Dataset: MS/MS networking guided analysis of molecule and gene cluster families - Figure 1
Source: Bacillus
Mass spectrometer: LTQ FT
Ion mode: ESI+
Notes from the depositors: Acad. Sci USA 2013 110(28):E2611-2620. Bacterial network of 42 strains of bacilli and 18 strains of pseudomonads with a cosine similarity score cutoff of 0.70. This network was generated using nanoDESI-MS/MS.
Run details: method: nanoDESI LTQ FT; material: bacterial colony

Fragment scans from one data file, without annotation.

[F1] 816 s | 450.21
m/z & norm. int. \\
440.7927 & 8 \\
440.1402 & 13 \\
433.1798 & 19 \\
432.2239 & 49 \\
431.2821 & 39 \\
414.2326 & 11 \\
404.0413 & 23 \\
402.9476 & 100 \\
382.2182 & 14 \\
381.1204 & 35 \\
365.1808 & 11 \\
330.3333 & 19 \\
318.1291 & 11 \\
288.1555 & 10 \\
271.2718 & 44 \\
222.9538 & 63 \\
180.1929 & 51 \\
162.0888 & 9 \\

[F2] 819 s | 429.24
m/z & norm. int. \\
420.8384 & 13 \\
420.1089 & 27 \\
419.2006 & 32 \\
412.2470 & 30 \\
411.2910 & 80 \\
410.2817 & 100 \\
393.2188 & 15 \\
392.2182 & 12 \\
384.2336 & 12 \\
382.0970 & 10 \\
368.1489 & 17 \\
362.1461 & 10 \\
340.1343 & 10 \\
339.1456 & 11 \\
296.3130 & 24 \\
266.2415 & 14 \\
249.0861 & 10 \\
180.2256 & 10 \\

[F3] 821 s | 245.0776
m/z & norm. int. \\
236.0426 & 19 \\
235.1309 & 8 \\
228.1315 & 22 \\
227.0872 & 100 \\
226.1275 & 74 \\
214.1426 & 8 \\
209.2119 & 11 \\
208.2162 & 5 \\
201.1250 & 4 \\
199.1563 & 13 \\
198.1324 & 9 \\
185.1473 & 17 \\
184.1982 & 8 \\
148.1931 & 12 \\
147.1350 & 7 \\
112.0577 & 26 \\
86.0623 & 27 \\
84.0853 & 5 \\

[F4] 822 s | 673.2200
m/z & norm. int. \\
663.6434 & 17 \\
662.9401 & 25 \\
656.2194 & 25 \\
655.2854 & 64 \\
654.2993 & 100 \\
636.2584 & 18 \\
628.3446 & 31 \\
614.3656 & 19 \\
612.3246 & 15 \\
557.5001 & 15 \\
511.2174 & 35 \\
510.2694 & 94 \\
509.1862 & 36 \\
493.2972 & 13 \\
479.3061 & 25 \\
348.2867 & 23 \\
347.2708 & 29 \\
331.1371 & 18 \\

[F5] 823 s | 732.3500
m/z & norm. int. \\
723.6215 & 17 \\
715.2837 & 100 \\
714.2817 & 62 \\
713.2559 & 61 \\
709.9545 & 21 \\
702.5895 & 16 \\
696.2224 & 16 \\
673.2827 & 26 \\
672.3269 & 28 \\
671.3031 & 38 \\
659.1316 & 22 \\
642.5241 & 24 \\
601.7546 & 15 \\
571.3199 & 17 \\
570.2292 & 19 \\
569.1697 & 34 \\
527.0955 & 38 \\
509.3740 & 20 \\

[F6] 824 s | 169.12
m/z & norm. int. \\
156.9965 & 2 \\
152.1692 & 47 \\
151.1297 & 62 \\
150.0779 & 42 \\
147.8822 & 2 \\
145.8813 & 2 \\
141.1111 & 9 \\
140.1561 & 3 \\
133.1322 & 4 \\
126.1168 & 6 \\
125.1551 & 5 \\
123.0940 & 11 \\
121.1442 & 32 \\
120.0724 & 100 \\
113.1183 & 3 \\
110.0491 & 2 \\

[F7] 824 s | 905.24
m/z & norm. int. \\
888.3907 & 12 \\
887.2883 & 15 \\
886.4003 & 18 \\
885.5302 & 12 \\
870.6146 & 5 \\
805.5563 & 6 \\
804.6097 & 11 \\
803.3142 & 11 \\
770.3516 & 55 \\
769.2367 & 100 \\
712.3334 & 8 \\
689.1947 & 5 \\
612.3269 & 41 \\
611.2201 & 95 \\
476.3229 & 9 \\
475.2029 & 30 \\
418.1877 & 9 \\
317.0922 & 19 \\

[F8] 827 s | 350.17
m/z & norm. int. \\
340.3960 & 4 \\
332.1641 & 10 \\
331.1521 & 8 \\
238.0933 & 10 \\
237.1054 & 100 \\
219.2322 & 5 \\
124.0813 & 3 \\

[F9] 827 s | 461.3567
m/z & norm. int. \\
451.2470 & 24 \\
444.3113 & 34 \\
443.2938 & 61 \\
442.2768 & 100 \\
425.2149 & 19 \\
424.3038 & 15 \\
416.2257 & 39 \\
415.2461 & 18 \\
400.2390 & 19 \\
398.3412 & 13 \\
371.3969 & 13 \\
347.2981 & 25 \\
346.4153 & 13 \\
340.2751 & 15 \\
332.2094 & 16 \\
329.2093 & 16 \\
298.2161 & 21 \\
295.1675 & 13 \\

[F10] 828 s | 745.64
m/z & norm. int. \\
729.4143 & 22 \\
728.3470 & 100 \\
727.3822 & 76 \\
726.3811 & 48 \\
710.3333 & 20 \\
701.3613 & 31 \\
685.3486 & 23 \\
662.8491 & 15 \\
630.3777 & 17 \\
628.5031 & 15 \\
625.0613 & 17 \\
584.4918 & 16 \\
583.3091 & 25 \\
581.0133 & 15 \\
555.3583 & 22 \\
528.3506 & 18 \\
527.2870 & 37 \\
403.1164 & 33 \\

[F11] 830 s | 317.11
m/z & norm. int. \\
300.1757 & 21 \\
299.2322 & 31 \\
298.2122 & 45 \\
281.1446 & 8 \\
280.1960 & 7 \\
272.2151 & 100 \\
271.3290 & 9 \\
257.1490 & 6 \\
254.1888 & 5 \\
245.2236 & 5 \\
227.0931 & 11 \\
226.0460 & 7 \\
203.0688 & 6 \\
202.1422 & 5 \\
196.2222 & 6 \\
185.1528 & 6 \\
180.0887 & 20 \\
147.1602 & 6 \\

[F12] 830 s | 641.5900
m/z & norm. int. \\
631.5514 & 26 \\
624.3802 & 20 \\
623.3334 & 59 \\
622.2917 & 100 \\
604.5192 & 10 \\
597.4328 & 16 \\
596.3641 & 44 \\
578.3837 & 21 \\
528.3431 & 14 \\
527.4238 & 16 \\
526.2375 & 18 \\
525.2712 & 13 \\
520.5225 & 10 \\
491.1611 & 30 \\
478.3653 & 12 \\
468.3172 & 11 \\
467.3280 & 69 \\
365.2472 & 11 \\

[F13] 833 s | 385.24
m/z & norm. int. \\
375.4229 & 15 \\
369.2882 & 9 \\
368.2931 & 29 \\
367.2755 & 100 \\
366.2371 & 41 \\
349.2858 & 9 \\
340.2712 & 10 \\
339.3574 & 9 \\
325.1741 & 10 \\
287.2359 & 14 \\
272.1965 & 11 \\
255.1357 & 12 \\
254.1382 & 78 \\
252.1504 & 8 \\
236.2062 & 57 \\
215.1511 & 13 \\
180.2188 & 12 \\
153.1597 & 17 \\

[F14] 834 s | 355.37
m/z & norm. int. \\
345.9997 & 24 \\
338.2968 & 27 \\
337.1697 & 100 \\
336.1868 & 100 \\
326.2194 & 16 \\
319.2574 & 17 \\
311.2064 & 17 \\
310.2087 & 14 \\
309.2945 & 31 \\
308.2798 & 20 \\
292.0311 & 13 \\
282.8715 & 24 \\
274.1397 & 14 \\
267.1697 & 24 \\
266.3309 & 14 \\
265.2291 & 26 \\
264.0543 & 33 \\
192.2399 & 17 \\

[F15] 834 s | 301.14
m/z & norm. int. \\
292.0858 & 19 \\
291.2118 & 18 \\
285.2263 & 7 \\
284.2520 & 41 \\
283.0936 & 100 \\
282.1417 & 35 \\
272.1473 & 10 \\
266.2161 & 9 \\
256.1969 & 21 \\
255.1461 & 10 \\
254.1427 & 7 \\
245.0983 & 22 \\
238.2072 & 10 \\
227.2467 & 7 \\
213.1936 & 7 \\
211.2610 & 8 \\
205.2091 & 29 \\
188.1045 & 10 \\

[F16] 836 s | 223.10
m/z & norm. int. \\
207.1022 & 10 \\
206.2025 & 11 \\
205.1675 & 78 \\
204.1392 & 100 \\
194.1326 & 20 \\
192.1362 & 11 \\
187.1041 & 7 \\
186.0110 & 15 \\
181.1033 & 7 \\
179.0193 & 11 \\
178.1832 & 48 \\
177.1346 & 87 \\
166.1873 & 25 \\
163.1583 & 20 \\
162.0755 & 7 \\
161.0898 & 9 \\
151.1895 & 6 \\
120.1490 & 10 \\

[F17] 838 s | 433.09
m/z & norm. int. \\
424.4482 & 12 \\
423.8104 & 8 \\
423.0767 & 22 \\
416.2365 & 10 \\
415.2342 & 45 \\
414.2457 & 42 \\
396.1673 & 6 \\
388.2492 & 6 \\
387.0108 & 86 \\
365.1451 & 100 \\
353.1366 & 6 \\
326.8919 & 14 \\
319.2789 & 6 \\
313.1678 & 7 \\
301.1888 & 10 \\
300.2834 & 6 \\
267.0531 & 8 \\
207.1308 & 48 \\

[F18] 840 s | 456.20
m/z & norm. int. \\
448.0378 & 4 \\
447.0773 & 7 \\
446.1038 & 14 \\
439.2866 & 7 \\
438.2361 & 100 \\
437.1473 & 31 \\
420.3178 & 4 \\
412.2503 & 3 \\
395.0704 & 5 \\
372.3819 & 3 \\
365.1040 & 5 \\
347.1896 & 24 \\
335.0700 & 5 \\
325.1862 & 12 \\
294.1921 & 6 \\
287.1940 & 3 \\
276.1665 & 17 \\
180.1830 & 11 \\

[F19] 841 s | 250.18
m/z & norm. int. \\
234.2377 & 10 \\
233.1034 & 10 \\
232.0939 & 100 \\
231.0830 & 39 \\
223.2779 & 20 \\
206.1964 & 9 \\
205.1496 & 12 \\
204.1116 & 16 \\
203.0822 & 5 \\
191.2085 & 6 \\
189.1591 & 8 \\
188.1976 & 7 \\
182.1379 & 15 \\
178.2287 & 7 \\
166.1609 & 14 \\
148.1253 & 10 \\
118.0622 & 14 \\
110.1291 & 12 \\

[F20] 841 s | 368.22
m/z & norm. int. \\
358.4120 & 28 \\
351.2969 & 26 \\
350.3043 & 88 \\
349.1518 & 100 \\
332.3162 & 14 \\
323.3577 & 13 \\
322.1850 & 10 \\
307.1531 & 42 \\
305.1264 & 10 \\
279.2657 & 11 \\
254.1284 & 10 \\
253.1323 & 12 \\
205.2001 & 28 \\
204.1648 & 17 \\
203.2039 & 26 \\
181.1772 & 14 \\
180.1654 & 31 \\
140.1334 & 23 \\

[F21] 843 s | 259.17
m/z & norm. int. \\
249.9529 & 15 \\
242.1641 & 22 \\
241.1968 & 100 \\
240.2358 & 64 \\
223.1920 & 23 \\
222.1242 & 34 \\
215.1705 & 8 \\
214.1851 & 28 \\
213.1419 & 83 \\
212.1533 & 4 \\
199.2389 & 10 \\
198.1932 & 4 \\
197.1396 & 8 \\
195.0753 & 6 \\
169.0960 & 8 \\
168.1180 & 6 \\
141.1750 & 9 \\
129.1052 & 45 \\

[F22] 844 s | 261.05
m/z & norm. int. \\
244.1676 & 85 \\
243.2155 & 100 \\
242.1893 & 81 \\
226.1445 & 8 \\
224.0875 & 8 \\
217.2069 & 7 \\
216.2238 & 9 \\
215.2336 & 27 \\
214.1614 & 31 \\
201.1967 & 10 \\
199.2067 & 9 \\
197.1407 & 10 \\
173.2111 & 10 \\
172.1255 & 20 \\
148.1430 & 57 \\
147.1335 & 28 \\
130.0806 & 12 \\
129.1682 & 62 \\

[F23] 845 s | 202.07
m/z & norm. int. \\
185.0824 & 9 \\
184.1304 & 20 \\
183.0619 & 6 \\
166.1985 & 4 \\
156.1803 & 5 \\
155.1111 & 6 \\
143.1335 & 5 \\
142.0669 & 100 \\
113.1150 & 4 \\
111.9873 & 11 \\
83.1128 & 14 \\

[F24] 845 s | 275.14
m/z & norm. int. \\
259.2268 & 11 \\
258.1922 & 14 \\
257.2812 & 56 \\
256.1399 & 100 \\
239.1905 & 13 \\
238.1594 & 20 \\
230.2399 & 9 \\
229.2502 & 12 \\
228.2419 & 10 \\
203.1786 & 8 \\
193.0992 & 8 \\
185.1617 & 15 \\
184.1937 & 11 \\
175.1014 & 26 \\
157.1198 & 13 \\
156.0789 & 9 \\
140.0842 & 7 \\
126.0910 & 7 \\

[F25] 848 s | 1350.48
m/z & norm. int. \\
1332.5692 & 53 \\
1331.6842 & 100 \\
1325.5515 & 29 \\
1319.7927 & 24 \\
1316.5697 & 30 \\
1310.1703 & 27 \\
1300.0397 & 21 \\
1264.1859 & 25 \\
1241.6527 & 19 \\
1228.1459 & 29 \\
1223.6920 & 19 \\
1015.5648 & 20 \\
1014.3086 & 28 \\
1013.6080 & 32 \\
987.6483 & 20 \\
966.5029 & 20 \\
938.1412 & 21 \\
893.3108 & 29 \\

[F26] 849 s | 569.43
m/z & norm. int. \\
569.4246 & 15 \\
559.5942 & 37 \\
552.2700 & 21 \\
551.3112 & 38 \\
550.3134 & 100 \\
525.3193 & 17 \\
524.3240 & 24 \\
510.2526 & 20 \\
509.2639 & 54 \\
508.3515 & 17 \\
506.5226 & 16 \\
455.3097 & 22 \\
453.2274 & 17 \\
437.0790 & 26 \\
421.3748 & 16 \\
407.1823 & 46 \\
406.1649 & 16 \\
346.9912 & 16 \\

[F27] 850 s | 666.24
m/z & norm. int. \\
656.0986 & 17 \\
649.1951 & 12 \\
648.2662 & 100 \\
647.3298 & 59 \\
630.3853 & 13 \\
629.2828 & 10 \\
612.3397 & 11 \\
605.3749 & 8 \\
593.2698 & 12 \\
560.3063 & 8 \\
527.3096 & 20 \\
504.2209 & 16 \\
486.2958 & 13 \\
468.4291 & 8 \\
429.2621 & 8 \\
342.1556 & 17 \\
324.2917 & 14 \\
323.1274 & 8 \\

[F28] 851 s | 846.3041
m/z & norm. int. \\
831.4248 & 81 \\
830.3615 & 60 \\
829.3551 & 47 \\
813.4135 & 22 \\
803.3170 & 23 \\
789.4825 & 28 \\
787.1412 & 33 \\
758.4510 & 23 \\
726.6100 & 31 \\
689.2505 & 30 \\
687.2240 & 22 \\
686.5073 & 42 \\
684.4582 & 25 \\
668.2579 & 24 \\
596.3922 & 100 \\
527.1919 & 25 \\
515.2108 & 42 \\
505.1789 & 22 \\

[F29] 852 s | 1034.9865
m/z & norm. int. \\
1025.0228 & 77 \\
1017.3743 & 76 \\
1016.5696 & 88 \\
1015.6561 & 100 \\
991.4486 & 34 \\
989.5756 & 43 \\
987.6426 & 30 \\
973.8252 & 49 \\
851.3165 & 46 \\
830.8014 & 54 \\
783.1648 & 34 \\
708.4905 & 35 \\
631.1246 & 38 \\
626.7499 & 46 \\
575.8785 & 45 \\
548.9205 & 37 \\
527.2700 & 51 \\
512.1346 & 48 \\

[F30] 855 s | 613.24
m/z & norm. int. \\
603.8193 & 28 \\
603.0190 & 27 \\
596.2723 & 27 \\
595.2429 & 81 \\
594.2784 & 100 \\
569.3081 & 14 \\
568.3273 & 18 \\
567.0805 & 17 \\
566.1091 & 15 \\
552.4478 & 16 \\
544.2849 & 18 \\
528.3276 & 14 \\
527.2554 & 14 \\
451.2151 & 18 \\
450.3496 & 15 \\
357.2641 & 17 \\
330.3117 & 16 \\
271.0989 & 30 \\

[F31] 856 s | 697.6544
m/z & norm. int. \\
690.2493 & 29 \\
689.2406 & 25 \\
686.7535 & 100 \\
683.3110 & 44 \\
682.3508 & 63 \\
681.3980 & 90 \\
680.4086 & 94 \\
677.3860 & 50 \\
663.2318 & 33 \\
662.4346 & 21 \\
655.3896 & 22 \\
654.3445 & 64 \\
648.4287 & 32 \\
644.5938 & 31 \\
639.1227 & 27 \\
528.3139 & 27 \\
527.3123 & 40 \\
357.2115 & 44 \\

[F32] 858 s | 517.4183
m/z & norm. int. \\
511.1539 & 16 \\
510.0610 & 41 \\
509.1843 & 27 \\
503.2132 & 15 \\
502.2352 & 44 \\
501.2787 & 100 \\
500.2842 & 82 \\
483.3332 & 15 \\
482.2343 & 13 \\
476.4347 & 16 \\
475.2924 & 14 \\
474.2103 & 15 \\
405.3714 & 13 \\
401.2320 & 16 \\
339.2568 & 15 \\
180.2018 & 21 \\
177.1564 & 12 \\
176.0673 & 27 \\

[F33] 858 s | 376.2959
m/z & norm. int. \\
369.9003 & 28 \\
368.9855 & 31 \\
368.1246 & 26 \\
362.2172 & 11 \\
361.1838 & 42 \\
360.1637 & 70 \\
359.1700 & 100 \\
342.1927 & 12 \\
333.2146 & 23 \\
332.2203 & 17 \\
331.1031 & 10 \\
323.2886 & 9 \\
317.3632 & 8 \\
289.2527 & 11 \\
263.1489 & 10 \\
262.1508 & 17 \\
243.0978 & 8 \\
231.1475 & 8 \\

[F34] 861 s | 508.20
m/z & norm. int. \\
499.0350 & 18 \\
498.1692 & 15 \\
491.2598 & 8 \\
490.2548 & 31 \\
489.2440 & 47 \\
471.4043 & 10 \\
463.2417 & 8 \\
426.9681 & 8 \\
426.0949 & 9 \\
417.3487 & 10 \\
387.1908 & 8 \\
365.1990 & 7 \\
347.2180 & 100 \\
346.4015 & 8 \\
345.2785 & 15 \\
328.2564 & 17 \\
311.1985 & 12 \\
310.2101 & 10 \\

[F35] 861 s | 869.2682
m/z & norm. int. \\
854.3943 & 46 \\
853.4949 & 59 \\
852.2405 & 35 \\
849.7073 & 10 \\
835.2460 & 12 \\
826.6439 & 11 \\
825.8563 & 10 \\
810.5526 & 13 \\
798.2646 & 10 \\
764.2694 & 14 \\
724.4732 & 10 \\
691.4043 & 11 \\
689.1643 & 10 \\
609.4778 & 11 \\
585.1770 & 13 \\
529.1919 & 41 \\
528.2811 & 100 \\
527.2285 & 81 \\

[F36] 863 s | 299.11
m/z & norm. int. \\
282.1771 & 27 \\
281.1735 & 100 \\
280.1145 & 63 \\
275.9418 & 9 \\
271.1732 & 90 \\
263.2308 & 9 \\
255.1402 & 12 \\
254.2245 & 23 \\
253.1966 & 19 \\
252.2542 & 15 \\
239.2016 & 14 \\
227.1843 & 10 \\
226.1555 & 62 \\
225.1419 & 27 \\
211.1945 & 61 \\
209.1382 & 37 \\
208.1013 & 54 \\
136.0578 & 24 \\

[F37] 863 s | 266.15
m/z & norm. int. \\
257.3162 & 20 \\
249.1180 & 38 \\
248.1669 & 100 \\
247.2448 & 49 \\
243.1958 & 9 \\
236.1289 & 9 \\
230.2637 & 7 \\
221.2527 & 24 \\
220.1532 & 10 \\
219.1421 & 9 \\
207.2521 & 9 \\
206.2124 & 10 \\
205.1673 & 9 \\
166.0941 & 19 \\
151.9868 & 7 \\
144.1591 & 23 \\
129.0930 & 8 \\
122.0945 & 36 \\

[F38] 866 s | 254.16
m/z & norm. int. \\
237.2643 & 40 \\
236.1655 & 19 \\
235.1548 & 7 \\
225.1261 & 3 \\
220.1414 & 4 \\
212.2458 & 4 \\
209.2055 & 2 \\
208.1872 & 3 \\
207.1545 & 5 \\
195.1568 & 100 \\
194.1749 & 70 \\
166.1384 & 4 \\
165.1012 & 2 \\

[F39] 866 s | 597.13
m/z & norm. int. \\
588.0651 & 15 \\
587.1769 & 33 \\
579.3629 & 48 \\
578.3018 & 100 \\
552.3407 & 21 \\
528.2331 & 27 \\
515.4799 & 67 \\
514.8744 & 20 \\
506.1321 & 19 \\
483.3579 & 26 \\
435.0347 & 24 \\
434.1334 & 46 \\
426.0358 & 16 \\
425.0902 & 25 \\
365.2864 & 13 \\
353.2271 & 24 \\
344.0319 & 17 \\
310.2735 & 22 \\

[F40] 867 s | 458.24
m/z & norm. int. \\
449.4035 & 9 \\
448.3503 & 39 \\
441.2777 & 10 \\
440.2762 & 54 \\
439.2444 & 100 \\
421.3013 & 18 \\
414.3197 & 10 \\
413.2982 & 15 \\
358.1436 & 10 \\
357.0057 & 9 \\
344.2258 & 11 \\
342.2355 & 9 \\
330.2775 & 15 \\
329.1973 & 13 \\
326.1099 & 9 \\
313.2549 & 8 \\
296.2288 & 9 \\
245.2992 & 12 \\

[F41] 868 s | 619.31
m/z & norm. int. \\
610.0331 & 12 \\
609.1382 & 40 \\
602.3303 & 9 \\
601.3470 & 40 \\
600.3109 & 100 \\
582.3116 & 14 \\
575.3728 & 9 \\
574.3898 & 11 \\
528.2986 & 8 \\
527.2621 & 10 \\
517.3011 & 15 \\
505.4312 & 8 \\
503.4519 & 9 \\
471.4478 & 10 \\
456.2977 & 10 \\
438.3351 & 17 \\
396.2791 & 8 \\
276.1515 & 8 \\

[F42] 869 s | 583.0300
m/z & norm. int. \\
574.0717 & 28 \\
573.2045 & 36 \\
566.2178 & 19 \\
565.2972 & 86 \\
564.2075 & 100 \\
553.4802 & 15 \\
547.2324 & 18 \\
539.1526 & 20 \\
538.2448 & 21 \\
525.1993 & 20 \\
509.3948 & 20 \\
421.2961 & 24 \\
420.2784 & 26 \\
403.1918 & 19 \\
402.4461 & 15 \\
365.2016 & 25 \\
241.0286 & 20 \\
240.0621 & 45 \\

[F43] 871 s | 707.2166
m/z & norm. int. \\
699.9030 & 9 \\
699.1335 & 14 \\
692.2538 & 8 \\
691.3719 & 31 \\
690.4142 & 51 \\
689.6937 & 12 \\
673.5441 & 12 \\
665.4081 & 11 \\
664.4127 & 18 \\
649.2957 & 11 \\
648.2216 & 11 \\
595.3454 & 10 \\
588.3575 & 9 \\
546.2499 & 14 \\
544.9840 & 9 \\
367.2565 & 9 \\
366.1970 & 83 \\
365.1477 & 100 \\

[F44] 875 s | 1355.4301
m/z & norm. int. \\
1337.1842 & 17 \\
1336.3623 & 22 \\
1335.6194 & 20 \\
1296.2515 & 17 \\
1295.3091 & 48 \\
1294.3186 & 89 \\
1293.3213 & 100 \\
1233.3616 & 20 \\
1193.2841 & 24 \\
1192.3666 & 59 \\
1191.3992 & 76 \\
1174.3040 & 16 \\
1173.5151 & 27 \\
1031.4435 & 15 \\
1030.5009 & 38 \\
1029.4180 & 47 \\
849.1666 & 13 \\
689.2036 & 29 \\

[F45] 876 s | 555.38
m/z & norm. int. \\
546.4573 & 18 \\
545.6261 & 42 \\
544.7297 & 17 \\
538.3213 & 32 \\
537.3154 & 100 \\
536.2543 & 84 \\
519.2549 & 18 \\
518.2422 & 12 \\
511.3402 & 15 \\
510.3805 & 15 \\
509.1122 & 10 \\
495.2406 & 11 \\
441.3452 & 10 \\
440.4415 & 12 \\
435.1740 & 13 \\
434.1508 & 11 \\
392.2563 & 15 \\
365.2348 & 11 \\

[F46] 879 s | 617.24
m/z & norm. int. \\
608.5571 & 27 \\
607.8129 & 23 \\
607.0352 & 27 \\
605.9985 & 15 \\
600.5149 & 39 \\
599.3711 & 92 \\
598.2646 & 100 \\
581.4304 & 15 \\
573.3024 & 19 \\
572.3044 & 22 \\
570.1440 & 19 \\
558.2367 & 25 \\
557.2431 & 71 \\
549.0540 & 17 \\
543.0376 & 15 \\
527.1139 & 28 \\
512.3716 & 17 \\
445.3490 & 24 \\

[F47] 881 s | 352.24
m/z & norm. int. \\
344.2618 & 19 \\
342.4067 & 14 \\
335.2197 & 31 \\
334.1886 & 33 \\
333.2326 & 46 \\
315.2596 & 14 \\
307.2289 & 8 \\
306.1645 & 7 \\
305.2653 & 7 \\
291.2815 & 7 \\
289.3507 & 7 \\
275.1146 & 9 \\
272.0309 & 39 \\
263.2412 & 23 \\
239.1440 & 14 \\
238.1991 & 100 \\
237.1879 & 86 \\
220.2756 & 10 \\

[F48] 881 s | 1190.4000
m/z & norm. int. \\
1172.5228 & 14 \\
1171.6780 & 33 \\
1170.8077 & 16 \\
1161.3197 & 11 \\
1131.4768 & 100 \\
1097.5354 & 18 \\
1071.4397 & 8 \\
1049.4364 & 8 \\
1046.5958 & 8 \\
1044.9415 & 11 \\
1042.8729 & 10 \\
1029.3806 & 42 \\
1011.4976 & 10 \\
966.6570 & 13 \\
867.0378 & 12 \\
865.5303 & 12 \\
849.2944 & 12 \\
687.1350 & 8 \\

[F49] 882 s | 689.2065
m/z & norm. int. \\
673.3151 & 21 \\
672.3024 & 55 \\
671.6333 & 10 \\
631.2448 & 22 \\
630.2930 & 70 \\
629.4084 & 12 \\
570.4323 & 9 \\
529.1833 & 28 \\
528.2236 & 100 \\
527.2087 & 43 \\
511.2428 & 16 \\
510.2535 & 62 \\
509.3018 & 26 \\
366.1619 & 18 \\
365.1884 & 20 \\
349.2846 & 7 \\
348.1687 & 21 \\
347.2492 & 20 \\

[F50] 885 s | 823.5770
m/z & norm. int. \\
813.2214 & 18 \\
806.4216 & 100 \\
805.3926 & 82 \\
804.4407 & 49 \\
788.4962 & 15 \\
780.3871 & 17 \\
779.4437 & 26 \\
778.5222 & 15 \\
710.3756 & 17 \\
662.2925 & 20 \\
661.1810 & 15 \\
651.1230 & 15 \\
538.1907 & 25 \\
527.2683 & 17 \\
524.4380 & 15 \\
523.4723 & 82 \\
425.2687 & 36 \\
301.2543 & 35 \\

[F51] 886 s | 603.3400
m/z & norm. int. \\
594.1340 & 18 \\
593.2856 & 13 \\
586.2388 & 12 \\
585.3630 & 80 \\
584.5074 & 55 \\
559.4020 & 16 \\
543.2173 & 12 \\
541.3682 & 9 \\
528.2312 & 14 \\
527.2528 & 20 \\
511.3662 & 98 \\
440.2626 & 11 \\
439.3463 & 10 \\
422.2753 & 79 \\
380.2798 & 100 \\
378.2492 & 23 \\
330.3698 & 19 \\
260.2531 & 11 \\

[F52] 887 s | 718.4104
m/z & norm. int. \\
708.1703 & 14 \\
701.3655 & 25 \\
700.3829 & 67 \\
699.3542 & 100 \\
682.5001 & 11 \\
681.3583 & 20 \\
674.3627 & 12 \\
673.4609 & 14 \\
659.4757 & 11 \\
658.2949 & 11 \\
657.3551 & 11 \\
628.4284 & 10 \\
598.2275 & 16 \\
597.3904 & 15 \\
556.4078 & 13 \\
555.4199 & 11 \\
527.5175 & 11 \\
375.2134 & 16 \\

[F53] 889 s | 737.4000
m/z & norm. int. \\
728.2990 & 12 \\
727.3940 & 20 \\
720.4331 & 43 \\
719.3931 & 100 \\
718.3446 & 48 \\
715.0299 & 14 \\
693.3908 & 18 \\
677.2723 & 12 \\
676.3508 & 16 \\
647.3476 & 13 \\
646.1506 & 12 \\
623.5759 & 14 \\
617.3424 & 12 \\
609.4854 & 12 \\
575.2540 & 15 \\
574.2475 & 14 \\
526.9957 & 16 \\
395.2546 & 14 \\

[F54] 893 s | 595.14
m/z & norm. int. \\
585.2559 & 35 \\
578.3241 & 8 \\
577.2992 & 42 \\
576.2544 & 100 \\
558.5533 & 12 \\
551.3908 & 10 \\
550.3918 & 22 \\
549.3939 & 9 \\
540.4719 & 8 \\
533.7081 & 10 \\
495.3792 & 7 \\
481.3279 & 12 \\
464.3919 & 7 \\
463.2951 & 11 \\
447.2240 & 10 \\
432.3071 & 15 \\
366.3113 & 9 \\
252.1519 & 7 \\

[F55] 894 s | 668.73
m/z & norm. int. \\
659.4401 & 17 \\
658.4955 & 23 \\
651.3376 & 23 \\
650.3883 & 71 \\
649.3616 & 100 \\
633.3384 & 11 \\
632.4571 & 11 \\
631.1984 & 19 \\
624.4313 & 13 \\
623.6254 & 22 \\
586.9270 & 13 \\
552.3932 & 10 \\
528.3468 & 10 \\
527.3767 & 33 \\
520.2537 & 10 \\
506.2618 & 20 \\
505.2192 & 17 \\
342.4044 & 10 \\

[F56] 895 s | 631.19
m/z & norm. int. \\
621.8913 & 18 \\
621.0612 & 53 \\
614.3738 & 13 \\
613.3752 & 57 \\
612.3210 & 100 \\
595.4665 & 11 \\
594.3345 & 18 \\
587.4027 & 10 \\
586.4232 & 12 \\
570.4327 & 16 \\
569.7040 & 17 \\
540.3917 & 10 \\
517.2347 & 12 \\
515.3386 & 12 \\
502.3840 & 10 \\
499.4242 & 12 \\
468.3176 & 17 \\
288.1705 & 10 \\

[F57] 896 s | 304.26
m/z & norm. int. \\
288.1804 & 18 \\
287.1852 & 56 \\
286.1486 & 57 \\
285.1874 & 100 \\
268.1521 & 6 \\
262.2988 & 11 \\
260.2637 & 6 \\
259.2820 & 8 \\
258.2383 & 8 \\
257.1818 & 8 \\
246.2483 & 6 \\
245.2096 & 41 \\
240.2081 & 10 \\
215.2750 & 5 \\
214.2544 & 5 \\
213.1947 & 11 \\
206.2073 & 9 \\
188.1385 & 5 \\

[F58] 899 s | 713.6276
m/z & norm. int. \\
705.1787 & 33 \\
698.3752 & 58 \\
697.3580 & 100 \\
696.3486 & 98 \\
679.2205 & 20 \\
671.3529 & 20 \\
670.4683 & 18 \\
654.2764 & 21 \\
582.2811 & 15 \\
558.4194 & 34 \\
553.3260 & 17 \\
535.3104 & 22 \\
528.3198 & 26 \\
527.2295 & 89 \\
489.0282 & 16 \\
429.2042 & 42 \\
373.1805 & 42 \\
372.2400 & 28 \\

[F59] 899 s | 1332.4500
m/z & norm. int. \\
1330.8967 & 40 \\
1314.4766 & 100 \\
1313.5791 & 72 \\
1312.6259 & 98 \\
1286.7987 & 55 \\
1245.5967 & 43 \\
1244.9685 & 49 \\
1222.8992 & 33 \\
1199.6617 & 46 \\
1176.1320 & 33 \\
1169.9072 & 47 \\
1167.9631 & 44 \\
1159.2194 & 37 \\
1146.0773 & 37 \\
1082.2076 & 34 \\
1014.6631 & 35 \\
918.2019 & 61 \\
667.5073 & 27 \\

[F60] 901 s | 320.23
m/z & norm. int. \\
311.2424 & 5 \\
304.3317 & 6 \\
303.1506 & 30 \\
302.1357 & 55 \\
301.1740 & 100 \\
283.1385 & 8 \\
276.1582 & 6 \\
275.1453 & 9 \\
274.2076 & 13 \\
273.1802 & 6 \\
261.3088 & 23 \\
260.2478 & 10 \\
256.1662 & 5 \\
229.2303 & 15 \\
206.1383 & 7 \\
205.1493 & 8 \\
204.1943 & 57 \\
188.1612 & 8 \\
